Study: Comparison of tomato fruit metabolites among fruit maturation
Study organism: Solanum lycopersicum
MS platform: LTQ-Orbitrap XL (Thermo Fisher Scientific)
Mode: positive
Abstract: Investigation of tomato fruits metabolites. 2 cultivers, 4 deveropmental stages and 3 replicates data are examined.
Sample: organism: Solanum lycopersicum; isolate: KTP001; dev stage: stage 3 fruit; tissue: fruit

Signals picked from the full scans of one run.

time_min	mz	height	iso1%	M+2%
53.04	102.055	1.7e5	-	-
53.04	195.123	4.9e4	-	-
53.10	468.389	3.1e5	27	-
53.13	424.363	1.9e5	-	-
53.13	235.184	9.7e4	-	-
53.13	336.311	5.0e4	-	-
53.16	363.310	1.1e5	33	-
53.16	380.337	7.7e4	-	-
53.16	199.293	5.8e4	-	-
53.16	327.127	4.9e4	-	-
53.16	235.186	4.6e4	-	-
53.19	319.284	7.8e4	-	-
53.19	407.337	6.4e4	-	-
53.19	327.117	5.4e4	-	-
53.22	235.176	8.9e4	-	-
53.22	199.291	4.2e4	-	-
53.22	578.134	3.3e4	-	-
53.34	199.295	5.2e4	-	-
53.37	199.297	4.7e4	-	-
53.40	282.021	6.6e4	-	-
53.40	327.126	4.9e4	-	-
53.46	578.275	3.6e4	-	-
53.49	327.130	4.8e4	-	-
53.52	199.294	5.6e4	-	-
53.62	578.133	3.4e4	-	-
53.68	199.296	6.3e4	-	-
53.68	577.993	3.8e4	-	-
53.74	327.129	3.8e4	-	-
53.80	327.147	3.5e4	-	-
53.83	104.107	5.5e4	-	-
53.83	578.171	3.6e4	-	-
53.89	818.412	3.9e4	-	-
53.95	235.176	6.1e4	-	-
53.95	327.140	5.2e4	-	-
53.95	578.125	3.3e4	-	-
53.98	199.297	6.9e4	-	-
53.98	190.053	3.4e4	-	-
54.01	230.102	2.8e5	-	-
54.01	327.131	6.5e4	-	-
54.01	577.967	3.8e4	-	-
54.01	577.929	3.6e4	-	-
54.07	199.300	5.3e4	-	-
54.07	327.123	5.1e4	-	-
54.07	327.271	3.6e4	-	-
54.13	237.221	6.9e4	-	-
54.13	577.830	3.5e4	-	-
54.15	327.118	5.2e4	-	-
54.18	219.211	6.0e4	-	-
54.18	235.175	5.5e4	-	-
54.18	206.081	4.3e4	-	-
54.21	235.185	8.3e4	-	-
54.24	469.393	4.5e4	-	-
54.24	513.419	3.8e4	-	-
54.26	327.129	5.3e4	-	-
54.26	578.081	3.9e4	-	-
54.29	199.301	7.2e4	-	-
54.29	235.176	4.0e4	-	-
54.32	327.141	4.0e4	-	-
54.35	468.389	1.5e5	-	-
54.35	424.363	1.5e5	24	-
54.35	336.311	7.6e4	-	-
54.35	111.020	3.5e4	-	-
54.38	319.284	1.7e5	19	-
54.38	363.310	1.4e5	28	-
54.38	380.337	9.1e4	22	-
54.38	327.136	4.4e4	-	-
54.41	407.337	6.4e4	-	-
54.44	275.258	4.5e4	-	-
54.56	199.302	7.8e4	-	-
54.56	578.183	3.5e4	-	-
54.56	578.231	3.5e4	-	-
54.59	327.132	5.7e4	-	-
54.59	578.327	4.1e4	-	-
54.59	190.067	3.4e4	-	-
54.59	190.048	3.4e4	-	-
54.59	190.061	3.4e4	-	-
54.62	242.248	8.7e4	-	-
54.75	199.304	4.2e4	-	-
54.78	577.865	3.4e4	-	-
54.84	344.316	3.3e5	20	-
54.90	254.102	1.0e5	-	-
54.96	327.155	5.2e4	-	-
54.99	127.039	1.6e5	-	-
55.05	199.305	6.0e4	-	-
55.05	284.018	5.7e4	-	-
55.05	327.139	4.8e4	-	-
55.05	578.210	4.5e4	-	-
55.05	578.173	3.6e4	-	-
55.05	339.289	3.4e4	-	-
55.11	327.144	5.2e4	-	-
55.20	235.175	6.3e4	-	-
55.24	254.248	1.7e5	20	-
55.24	327.150	5.0e4	-	-
55.30	327.160	4.2e4	-	-
55.36	199.295	3.4e4	-	-
55.39	237.087	1.7e5	-	-
55.48	791.592	5.8e4	-	-
55.51	327.151	4.5e4	-	-
55.54	199.301	6.0e4	-	-
55.60	487.297	4.6e4	41	-
55.67	199.303	6.3e4	-	-
55.67	327.167	5.2e4	-	-
55.67	504.323	5.1e4	-	-
55.73	577.809	3.3e4	-	-
55.76	327.160	4.4e4	-	-
55.79	577.748	3.8e4	-	-
55.82	242.248	4.8e4	-	-
55.88	235.175	8.5e4	-	-
55.88	811.418	6.8e4	-	-
55.88	327.153	4.7e4	-	-
55.88	577.781	3.4e4	-	-
55.94	746.563	3.3e5	42	10
55.94	810.917	1.6e5	16	-
55.94	790.589	1.4e5	-	-
55.94	235.184	1.0e5	-	-
55.94	534.937	3.5e4	-	-
55.94	378.044	3.4e4	-	-
55.99	336.326	1.0e5	29	-
55.99	166.086	8.3e4	-	-
55.99	327.144	3.9e4	-	-
56.02	230.102	3.1e5	-	-
56.05	641.483	5.1e4	-	-
56.05	368.316	5.0e4	-	-
56.05	577.929	3.9e4	-	-
56.05	577.885	3.8e4	-	-
56.05	685.510	3.7e4	51	-
56.08	327.160	3.3e4	-	-
56.11	235.186	5.3e4	-	-
56.13	199.304	7.5e4	-	-
56.13	327.201	5.4e4	-	-
56.13	578.053	3.5e4	-	-
56.16	597.457	5.8e4	-	-
56.19	235.176	6.3e4	-	-
56.19	577.952	3.6e4	-	-
56.22	554.434	3.2e4	-	-
56.25	327.145	6.1e4	-	-
56.25	577.757	3.5e4	-	-
56.28	130.526	3.7e4	-	-
56.31	553.431	6.2e4	-	-
56.34	199.308	5.5e4	-	-
56.36	510.436	3.3e4	-	-
56.42	199.305	6.7e4	-	-
56.45	327.167	5.5e4	-	-
56.48	509.405	7.1e4	31	-
56.48	327.180	3.8e4	-	-
56.48	466.382	3.5e4	-	-
56.48	577.983	3.3e4	-	-
56.51	218.081	4.2e4	-	-
56.51	578.017	3.9e4	-	-
56.54	235.177	7.4e4	-	-
56.54	283.175	6.2e4	-	-
56.54	266.123	4.3e4	-	-
56.54	577.964	3.3e4	-	-
56.60	263.237	1.2e5	-	-
56.60	327.149	5.1e4	-	-
56.60	577.941	3.2e4	-	-
56.63	465.379	1.1e5	-	-
56.63	166.086	8.9e4	-	-
56.63	245.226	6.6e4	21	-
56.63	122.964	4.2e4	-	-
56.63	578.124	3.9e4	-	-
56.66	199.306	5.6e4	-	-
56.66	370.332	5.1e4	-	-
56.69	239.149	8.6e4	-	-
56.72	421.352	2.3e5	23	-
56.72	422.384	5.8e4	23	-
56.72	327.162	4.2e4	-	-
56.75	151.097	2.0e5	6	-
56.75	195.123	1.1e5	-	-
56.75	395.356	6.7e4	-	-
56.75	466.410	4.4e4	-	-
56.79	327.140	3.8e4	-	-
56.82	334.303	3.5e4	-	-
56.85	378.358	5.4e4	-	-
56.85	578.148	3.3e4	-	-
56.88	394.353	2.8e5	-	-
56.88	350.326	1.3e5	-	-
56.88	235.175	4.5e4	-	-
56.91	333.300	1.9e5	-	-
56.97	351.330	3.3e4	-	-
57.00	327.152	4.5e4	-	-
57.03	235.175	5.9e4	-	-
57.03	578.198	3.8e4	-	-
57.06	107.070	6.8e4	-	-
57.06	199.307	6.8e4	-	-
57.09	289.274	4.1e4	-	-
57.09	578.085	3.7e4	-	-
57.09	235.169	3.4e4	-	-
57.09	578.115	3.4e4	-	-
57.22	327.158	3.5e4	-	-
57.31	336.326	3.3e5	23	-
57.34	577.817	5.3e4	-	-
57.34	327.166	5.0e4	-	-
57.34	307.991	4.1e4	-	-
57.34	577.731	3.7e4	-	-
57.40	577.769	4.5e4	-	-
57.52	235.176	7.2e4	-	-
57.55	327.151	3.9e4	-	-
57.58	327.134	4.3e4	-	-
57.62	327.140	4.6e4	-	-
57.68	268.263	1.6e5	23	-
57.68	280.263	8.4e4	-	-
57.68	235.175	6.4e4	-	-
57.74	235.184	1.0e5	-	-
57.74	199.309	7.3e4	-	-
57.74	577.755	3.4e4	-	-
57.89	199.306	6.2e4	-	-
57.89	577.743	3.4e4	-	-
58.17	199.307	6.6e4	-	-
58.20	327.134	4.3e4	-	-
58.20	577.916	4.0e4	-	-
58.29	230.102	3.1e5	-	-
58.29	577.876	4.2e4	-	-
58.36	327.129	5.6e4	-	-
58.39	199.309	7.1e4	-	-
58.42	327.145	4.6e4	-	-
58.45	235.176	8.5e4	-	-
58.45	113.964	6.0e4	-	-
58.45	577.514	3.5e4	64	-
58.45	577.661	3.3e4	-	-
58.48	283.154	3.8e4	-	-
58.48	818.914	3.3e4	-	-
58.54	327.153	4.2e4	-	-
58.63	463.131	1.4e5	27	20
58.66	235.185	8.9e4	-	-
58.66	235.175	8.5e4	-	-
58.66	199.313	6.3e4	-	-
58.66	371.101	3.3e4	-	-
58.66	378.044	3.2e4	-	-
58.69	445.120	6.1e4	-	-
58.73	199.311	5.9e4	-	-
58.73	235.170	4.2e4	-	-
58.76	577.716	3.5e4	-	-
58.76	311.294	3.3e4	-	-
58.85	577.648	3.4e4	-	-
58.97	104.107	3.7e4	-	-
59.00	327.146	3.9e4	-	-
59.03	673.529	2.0e5	-	-
59.03	235.176	4.9e4	-	-
59.06	804.604	8.3e4	52	17
59.09	327.162	7.3e4	-	-
59.09	577.639	4.4e4	-	-
59.13	327.154	6.2e4	-	-
59.13	248.113	5.6e4	-	-
59.16	629.503	2.4e5	-	-
59.19	760.578	2.3e5	43	-
59.28	327.158	5.6e4	-	-
59.31	577.725	3.5e4	-	-
59.34	235.176	6.5e4	-	-
59.34	199.317	4.8e4	-	-
59.34	542.453	3.5e4	-	-
59.37	586.480	4.4e4	-	-
59.40	327.141	5.0e4	-	-
59.46	655.499	3.7e4	-	-
59.49	674.532	4.2e4	-	-
59.49	327.201	3.7e4	-	-
59.52	577.714	4.1e4	-	-
59.58	630.506	5.0e4	-	-
59.61	577.919	3.7e4	-	-
59.73	283.175	5.3e4	-	-
59.73	611.473	4.6e4	47	-
59.73	436.371	4.4e4	-	-
59.73	577.754	3.8e4	-	-
59.73	577.665	3.8e4	-	-
59.76	453.398	1.7e5	-	-
59.76	567.447	5.1e4	29	-
59.79	535.271	3.3e4	-	-
59.88	436.400	3.9e4	-	-
59.94	239.149	7.5e4	-	-
59.94	523.420	6.0e4	-	-
59.97	199.318	6.8e4	-	-
60.00	327.126	6.6e4	-	-
60.03	409.372	7.3e4	-	-
60.03	235.175	5.8e4	-	-
60.06	479.394	8.2e4	29	-
60.09	235.177	8.1e4	-	-
60.09	577.795	4.8e4	-	-
60.09	577.829	3.7e4	-	-
60.12	577.888	3.8e4	-	-
60.18	327.136	3.9e4	-	-
60.24	195.123	1.0e5	-	-
60.27	435.368	1.6e5	-	-
60.27	327.131	4.1e4	-	-
60.27	577.811	3.4e4	-	-
60.30	199.319	5.0e4	-	-
60.30	327.138	4.6e4	-	-
60.33	151.097	1.6e5	8	-
60.36	391.342	3.2e5	-	-
60.36	235.184	9.4e4	-	-
60.45	327.144	4.1e4	-	-
60.51	364.342	1.4e5	-	-
60.51	327.150	4.1e4	-	-
60.54	408.368	2.6e5	-	-
60.54	392.345	8.1e4	-	-
60.54	392.373	5.4e4	-	-
60.57	347.316	1.7e5	23	-
60.57	534.937	3.6e4	-	-
60.61	578.121	4.2e4	-	-
60.61	327.160	3.9e4	-	-
60.64	199.323	5.0e4	-	-
60.67	327.165	4.4e4	-	-
60.70	127.039	1.4e5	-	-
60.70	365.345	3.4e4	-	-
60.70	577.922	3.3e4	-	-
60.73	123.080	1.4e5	-	-
60.73	235.184	1.0e5	14	-
60.73	170.096	3.4e4	-	-
60.73	378.044	3.3e4	-	-
60.79	199.320	6.0e4	-	-
60.88	107.070	6.1e4	-	-
60.91	199.315	4.4e4	-	-
60.94	818.914	3.3e4	-	-
61.02	199.321	4.9e4	-	-
61.02	390.313	4.7e4	-	-
61.05	577.802	3.5e4	-	-
61.05	577.718	3.4e4	-	-
61.08	352.321	4.1e4	-	-
61.10	235.176	6.0e4	-	-
61.10	327.179	5.2e4	-	-
61.10	577.926	3.3e4	-	-
61.13	282.287	6.5e4	-	-
61.13	266.256	5.0e4	-	-
61.16	247.242	2.0e5	18	-
61.18	282.265	3.4e4	-	-
61.18	282.293	3.3e4	-	-
61.24	265.253	2.7e5	-	-
61.24	109.101	4.1e4	-	-
61.24	577.840	3.5e4	-	-
61.26	282.272	6.0e4	-	-
61.29	282.274	7.9e4	-	-
61.32	199.319	7.6e4	-	-
61.32	190.064	3.8e4	-	-
61.32	190.068	3.8e4	-	-
61.32	190.056	3.8e4	-	-
61.32	190.052	3.8e4	-	-
61.32	190.045	3.7e4	-	-
61.32	190.060	3.7e4	-	-
61.32	190.072	3.6e4	-	-
61.32	190.076	3.5e4	-	-
61.32	190.049	3.4e4	-	-
61.34	577.898	3.4e4	-	-
61.37	235.176	8.8e4	-	-
61.37	577.861	3.6e4	-	-
61.52	540.612	4.7e4	-	-
61.55	327.161	4.8e4	-	-
61.58	237.148	3.4e4	-	-
61.70	327.167	4.4e4	-	-
61.70	577.721	3.7e4	-	-
61.73	199.325	5.2e4	-	-
61.83	199.321	6.1e4	-	-
61.83	372.347	5.9e4	31	-
61.92	235.175	4.8e4	-	-
61.95	327.122	5.3e4	-	-
61.98	577.977	3.5e4	-	-
61.98	578.061	3.3e4	-	-
62.01	540.612	4.4e4	-	-
62.04	270.279	6.3e4	-	-
62.07	235.177	6.5e4	-	-
62.19	327.168	3.6e4	-	-
62.22	376.047	3.4e4	-	-
62.29	577.777	3.8e4	-	-
62.35	199.317	5.9e4	-	-
62.35	466.374	3.3e4	-	-
62.38	534.937	3.4e4	-	-
62.41	327.134	3.9e4	-	-
62.50	199.319	7.1e4	-	-
62.50	577.917	3.8e4	-	-
62.50	577.838	3.3e4	-	-
62.53	327.141	4.6e4	-	-
62.56	577.729	3.5e4	-	-
62.66	199.321	4.8e4	-	-
62.66	578.028	4.5e4	-	-
62.72	422.348	4.1e4	-	-
62.72	577.868	3.5e4	-	-
62.75	199.322	5.3e4	-	-
62.75	578.105	3.7e4	-	-
62.78	235.175	4.4e4	-	-
62.81	577.907	3.5e4	-	-
62.90	577.943	4.9e4	-	-
62.93	235.175	4.6e4	-	-
63.00	199.317	4.5e4	-	-
63.09	354.337	8.9e4	26	-
63.09	327.145	4.7e4	-	-
63.15	327.151	4.3e4	-	-
63.31	235.177	5.8e4	-	-
63.34	199.320	5.9e4	-	-
63.34	540.947	4.1e4	-	-
63.34	818.412	3.5e4	-	-
63.34	327.128	3.5e4	-	-
63.34	534.937	3.5e4	95	-
63.43	235.184	8.1e4	-	-
63.43	327.154	5.3e4	-	-
63.46	235.175	5.5e4	-	-
63.46	199.314	3.3e4	-	-
63.52	147.031	8.1e4	-	-
63.52	578.119	3.7e4	-	-
63.62	327.148	4.7e4	-	-
63.80	235.186	6.4e4	-	-
63.80	577.739	3.3e4	-	-
63.93	199.319	5.1e4	-	-
